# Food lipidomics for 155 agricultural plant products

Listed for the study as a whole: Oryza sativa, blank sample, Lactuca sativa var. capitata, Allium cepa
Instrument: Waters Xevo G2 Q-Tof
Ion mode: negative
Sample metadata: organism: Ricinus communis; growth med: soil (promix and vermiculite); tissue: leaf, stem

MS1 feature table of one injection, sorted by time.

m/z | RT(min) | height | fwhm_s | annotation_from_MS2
178.8411 | 0.12 | 1.9e3 | 9 |
219.8454 | 0.12 | 1.3e3 | 9 |
635.0891 | 0.23 | 3.7e4 | 10 |
787.1016 | 0.23 | 1.5e4 | 10 |
483.0781 | 0.23 | 1.4e4 | 10 |
785.0816 | 0.23 | 2.8e3 | 10 |
100.9350 | 0.23 | 1.2e3 | 11 |
593.1514 | 0.26 | 3.9e4 | 6 | C27H29O15-
609.1465 | 0.26 | 2.7e4 | 8 |
112.9868 | 0.26 | 1.7e4 | 6 |
341.1077 | 0.26 | 1.1e4 | 7 |
393.0458 | 0.26 | 7.5e3 | 7 |
317.0397 | 0.26 | 6.1e3 | 7 |
169.0137 | 0.26 | 5.4e3 | 9 |
977.0858 | 0.26 | 5.0e3 | 10 |
111.0080 | 0.26 | 3.8e3 | 6 |
451.0250 | 0.26 | 3.6e3 | 8 |
465.0219 | 0.26 | 3.6e3 | 9 |
466.0272 | 0.26 | 3.1e3 | 9 |
166.9977 | 0.26 | 2.0e3 | 7 |
452.0308 | 0.26 | 1.3e3 | 7 |
617.0800 | 0.26 | 1.2e3 | 10 |
932.0464 | 0.26 | 1.1e3 | 9 |
463.0881 | 0.30 | 3.9e4 | 8 |
183.0293 | 0.30 | 2.4e4 | 8 |
331.0670 | 0.30 | 3.6e3 | 9 |
631.0603 | 0.30 | 2.8e3 | 11 |
241.0375 | 0.30 | 2.8e3 | 10 |
191.0549 | 0.30 | 1.7e3 | 7 |
298.9827 | 0.30 | 1.3e3 | 8 |
481.0583 | 0.30 | 1.3e3 | 10 |
100.9315 | 0.30 | 1.3e3 | 9 |
980.0912 | 0.30 | 1.1e3 | 8 |
178.8411 | 0.34 | 3.4e3 | 11 |
633.0748 | 0.34 | 3.1e3 | 10 |
979.0977 | 0.34 | 2.8e3 | 11 |
180.8387 | 0.34 | 1.5e3 | 11 |
423.2228 | 0.37 | 6.1e3 | 8 |
300.9995 | 0.37 | 3.6e3 | 8 |
469.2287 | 0.37 | 2.0e3 | 7 |
176.8426 | 0.37 | 1.9e3 | 11 |
457.1698 | 0.37 | 1.4e3 | 6 |
541.1965 | 0.37 | 1.0e3 | 8 |
459.1961 | 0.39 | 1.2e3 | 2 |
317.0433 | 0.42 | 1.2e3 | 2 |
176.8420 | 0.46 | 1.7e3 | 3 |
977.0975 | 0.46 | 9.6e2 | 2 |
979.1111 | 0.46 | 9.3e2 | 3 |
631.0560 | 0.46 | 1.0e3 | 4 |
483.0783 | 0.48 | 2.1e3 | 4 |
633.0732 | 0.50 | 1.8e3 | 9 |
176.8439 | 0.53 | 1.8e3 | 6 |
210.9509 | 0.56 | 9.6e2 | 3 |
609.1512 | 0.57 | 9.3e2 | 2 |
633.0784 | 0.59 | 1.1e3 | 4 |
483.0820 | 0.62 | 1.5e3 | 7 |
635.0856 | 0.67 | 2.3e3 | 3 |
180.8396 | 0.70 | 1.4e3 | 9 |
483.0748 | 0.74 | 9.6e2 | 5 |
635.0910 | 0.75 | 1.7e3 | 9 |
176.8431 | 0.79 | 1.8e3 | 17 |
483.0781 | 0.83 | 1.3e3 | 4 |
239.0649 | 0.92 | 9.9e2 | 1 |
219.8465 | 0.92 | 9.8e2 | 4 |
431.2396 | 0.92 | 1.0e3 | 2 |
219.8450 | 0.98 | 1.1e3 | 2 |
176.8448 | 0.98 | 1.2e3 | 3 |
221.8419 | 1.02 | 1.0e3 | 8 |
635.0925 | 1.06 | 1.1e3 | 3 |
180.8397 | 1.07 | 1.2e3 | 5 |
178.8411 | 1.08 | 2.5e3 | 51 |
176.8425 | 1.10 | 2.2e3 | 10 |
635.0886 | 1.17 | 9.7e2 | 4 |
176.8450 | 1.22 | 1.4e3 | 2 |
219.8455 | 1.22 | 1.1e3 | 12 |
635.0975 | 1.24 | 1.0e3 | 3 |
180.8418 | 1.25 | 8.9e2 | 3 |
176.8422 | 1.29 | 1.7e3 | 23 |
100.9304 | 1.38 | 9.2e2 | 1 |
109.0392 | 1.39 | 1.3e3 | 2 |
180.8387 | 1.41 | 1.6e3 | 7 |
221.8433 | 1.46 | 1.5e3 | 3 |
219.8448 | 1.49 | 1.3e3 | 12 |
559.3118 | 1.51 | 1.6e3 | 5 |
221.8423 | 1.55 | 9.2e2 | 2 |
219.8428 | 1.63 | 1.5e3 | 10 |
221.8432 | 1.72 | 1.2e3 | 8 |
219.8463 | 1.77 | 1.6e3 | 12 |
485.2826 | 1.80 | 1.0e4 | 4 |
219.8440 | 1.88 | 1.4e3 | 8 |
221.8398 | 1.88 | 1.2e3 | 6 |
257.8176 | 1.88 | 1.0e3 | 2 |
180.8393 | 1.88 | 1.2e3 | 16 |
176.8438 | 1.92 | 1.9e3 | 5 |
452.2759 | 1.93 | 1.5e3 | 3 |
180.8402 | 1.93 | 1.3e3 | 5 |
100.9324 | 1.97 | 1.0e3 | 2 |
221.8407 | 1.98 | 1.1e3 | 2 |
221.8422 | 2.03 | 1.2e3 | 3 |
180.8385 | 2.03 | 1.2e3 | 6 |
219.8456 | 2.04 | 1.4e3 | 10 |
109.0408 | 2.07 | 8.9e2 | 3 |
197.8101 | 2.09 | 9.3e2 | 2 |
195.8088 | 2.09 | 9.4e2 | 2 |
221.8432 | 2.10 | 1.1e3 | 5 |
493.2946 | 2.16 | 4.6e3 | 4 |
550.3497 | 2.16 | 1.2e3 | 5 |
610.3723 | 2.17 | 1.3e4 | 5 |
813.4480 | 2.17 | 1.3e3 | 3 |
627.3635 | 2.17 | 1.1e3 | 5 |
723.4319 | 2.24 | 6.1e3 | 4 |
197.8094 | 2.24 | 1.3e3 | 6 |
219.8449 | 2.27 | 1.2e3 | 6 |
660.4238 | 2.28 | 1.0e3 | 4 |
219.8421 | 2.30 | 1.5e3 | 2 |
770.4303 | 2.33 | 1.1e3 | 2 |
753.4434 | 2.34 | 2.2e3 | 3 |
743.4103 | 2.34 | 1.3e3 | 3 |
676.4135 | 2.34 | 1.1e3 | 4 |
219.8457 | 2.35 | 1.9e3 | 6 |
676.4219 | 2.36 | 1.9e3 | 3 |
221.8436 | 2.37 | 1.1e3 | 4 |
195.8101 | 2.37 | 9.3e2 | 5 |
277.2161 | 2.38 | 1.1e3 | 3 |
765.4420 | 2.40 | 9.6e2 | 3 |
197.8097 | 2.41 | 9.3e2 | 7 |
645.4145 | 2.42 | 2.8e3 | 5 |
646.4158 | 2.44 | 1.4e3 | 4 |
636.4073 | 2.45 | 1.3e3 | 1 |
176.8432 | 2.46 | 1.7e3 | 29 |
219.8447 | 2.46 | 1.2e3 | 4 |
636.4258 | 2.47 | 3.3e3 | 3 |
158.9778 | 2.47 | 9.2e2 | 2 |
180.8399 | 2.48 | 1.4e3 | 16 |
178.8417 | 2.49 | 2.1e3 | 57 |
180.8418 | 2.51 | 1.1e3 | 5 |
109.0401 | 2.51 | 9.1e2 | 8 |
652.4199 | 2.54 | 5.4e3 | 3 |
195.8118 | 2.54 | 1.0e3 | 9 |
634.4117 | 2.58 | 9.6e2 | 4 |
795.4743 | 2.62 | 9.2e2 | 2 |
841.4853 | 2.62 | 1.2e3 | 3 |
299.2583 | 2.63 | 3.3e3 | 3 |
279.2342 | 2.67 | 1.0e3 | 4 |
219.8445 | 2.68 | 1.4e3 | 15 |
1005.5429 | 2.69 | 1.3e3 | 1 |
176.8436 | 2.70 | 1.5e3 | 23 |
1003.5345 | 2.71 | 1.2e3 | 4 |
1013.5718 | 2.71 | 1.1e3 | 4 |
195.8118 | 2.72 | 1.0e3 | 4 |
967.5612 | 2.72 | 2.5e3 | 4 |
997.5682 | 2.73 | 1.5e3 | 4 |
197.8076 | 2.75 | 1.7e3 | 5 |
197.8074 | 2.78 | 1.0e3 | 2 |
842.5180 | 2.82 | 6.1e3 | 4 |
180.8398 | 2.87 | 1.1e3 | 12 |
808.5118 | 2.89 | 4.2e3 | 3 |
255.2315 | 2.90 | 1.5e3 | 2 |
815.4980 | 2.90 | 1.3e3 | 2 |
158.9751 | 2.90 | 1.6e3 | 7 |
219.8461 | 2.90 | 1.1e3 | 6 |
195.8112 | 2.94 | 9.2e2 | 6 |
868.5077 | 2.94 | 2.6e3 | 4 |
851.5142 | 2.95 | 6.5e3 | 4 |
805.5064 | 2.95 | 3.7e3 | 4 |
841.4874 | 2.95 | 2.7e3 | 4 |
833.4970 | 2.95 | 1.2e3 | 2 |
825.4908 | 2.95 | 2.3e3 | 4 |
827.5088 | 2.95 | 1.1e3 | 5 |
789.5110 | 2.96 | 1.5e3 | 3 |
787.5000 | 2.96 | 1.4e3 | 4 |
827.4898 | 2.96 | 1.1e3 | 4 |
835.5192 | 2.97 | 5.4e3 | 4 |
789.5177 | 2.97 | 1.6e3 | 3 |
807.5218 | 2.97 | 1.2e3 | 3 |
843.4852 | 2.97 | 1.2e3 | 3 |
826.5016 | 2.97 | 1.1e3 | 7 |
853.5220 | 2.97 | 2.2e3 | 4 |
158.9745 | 2.97 | 1.4e3 | 4 |
781.4966 | 2.98 | 1.1e3 | 3 |
856.5294 | 2.98 | 9.6e2 | 5 |
932.5769 | 2.98 | 9.2e2 | 2 |
197.8080 | 2.99 | 1.1e3 | 15 |
844.5306 | 3.00 | 1.0e4 | 3 |
824.5093 | 3.05 | 3.1e3 | 4 |
945.5811 | 3.05 | 1.3e3 | 5 |
791.5022 | 3.06 | 2.0e3 | 4 |
197.8091 | 3.06 | 1.5e3 | 5 |
176.8460 | 3.06 | 1.1e3 | 7 |
810.5308 | 3.07 | 7.1e3 | 4 |
898.5814 | 3.07 | 1.6e3 | 4 |
328.3005 | 3.08 | 1.2e3 | 3 |
327.2928 | 3.08 | 4.1e3 | 3 |
812.5248 | 3.09 | 9.7e2 | 3 |
100.9337 | 3.11 | 1.5e3 | 50 |
757.5086 | 3.11 | 1.3e3 | 8 |
828.5738 | 3.11 | 8.9e2 | 6 |
908.5938 | 3.13 | 1.1e3 | 5 |
820.5343 | 3.15 | 2.1e4 | 4 |
734.4754 | 3.15 | 2.1e3 | 5 |
